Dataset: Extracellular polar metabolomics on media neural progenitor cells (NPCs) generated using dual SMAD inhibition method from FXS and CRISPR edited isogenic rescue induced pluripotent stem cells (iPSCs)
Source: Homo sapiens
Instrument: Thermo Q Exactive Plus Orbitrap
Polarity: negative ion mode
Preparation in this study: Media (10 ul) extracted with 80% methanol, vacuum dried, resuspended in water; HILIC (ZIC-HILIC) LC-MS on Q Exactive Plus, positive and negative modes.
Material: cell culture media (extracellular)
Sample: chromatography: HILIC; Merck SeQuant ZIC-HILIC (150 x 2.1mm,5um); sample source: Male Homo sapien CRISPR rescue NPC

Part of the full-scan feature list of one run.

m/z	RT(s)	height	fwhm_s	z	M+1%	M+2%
83.024	468	1.2e6	6	-	-	-
118.040	468	8.4e5	7	-	-	-
94.979	469	2.8e7	14	-	-	-
71.012	469	4.5e6	11	-	-	-
74.023	469	2.1e6	14	1	3	-
193.065	469	1.4e6	11	1	9	-
118.050	471	2.7e7	13	1	4	-
76.969	471	7.6e6	10	-	-	-
298.114	471	6.9e6	11	1	12	2
155.064	471	3.8e6	7	1	9	-
131.034	471	2.3e6	17	-	-	-
331.114	471	7.1e5	10	1	14	-
93.044	472	1.3e6	7	1	6	-
154.061	474	6.5e7	14	-	-	-
165.039	474	3.9e6	13	1	6	-
88.039	474	1.4e6	7	-	-	-
96.976	474	1.1e6	4	-	-	-
155.058	474	7.7e5	14	-	-	-
334.126	474	1.3e6	12	-	-	-
143.034	475	2.9e6	7	-	-	-
119.034	475	1.8e6	23	-	-	-
87.007	475	1.5e6	9	-	-	-
83.012	475	8.4e5	17	-	-	-
110.071	475	7.9e5	14	-	-	-
73.028	475	7.6e5	9	-	-	-
94.979	476	3.0e7	6	-	-	-
75.007	476	1.3e6	14	-	-	-
106.040	478	4.9e6	9	-	-	-
95.979	478	1.8e6	30	-	-	-
96.976	478	1.3e6	13	-	-	-
145.051	478	1.1e6	9	-	-	-
125.023	479	2.6e6	13	-	-	-
87.007	479	1.8e6	4	-	-	-
192.087	479	1.8e6	23	-	-	-
95.012	479	9.9e5	14	-	-	-
97.028	479	8.4e5	17	-	-	-
401.076	480	1.5e6	12	1	16	3
383.065	480	7.2e5	14	1	21	-
367.105	481	3.0e7	17	1	13	3
71.012	481	7.9e6	10	-	-	-
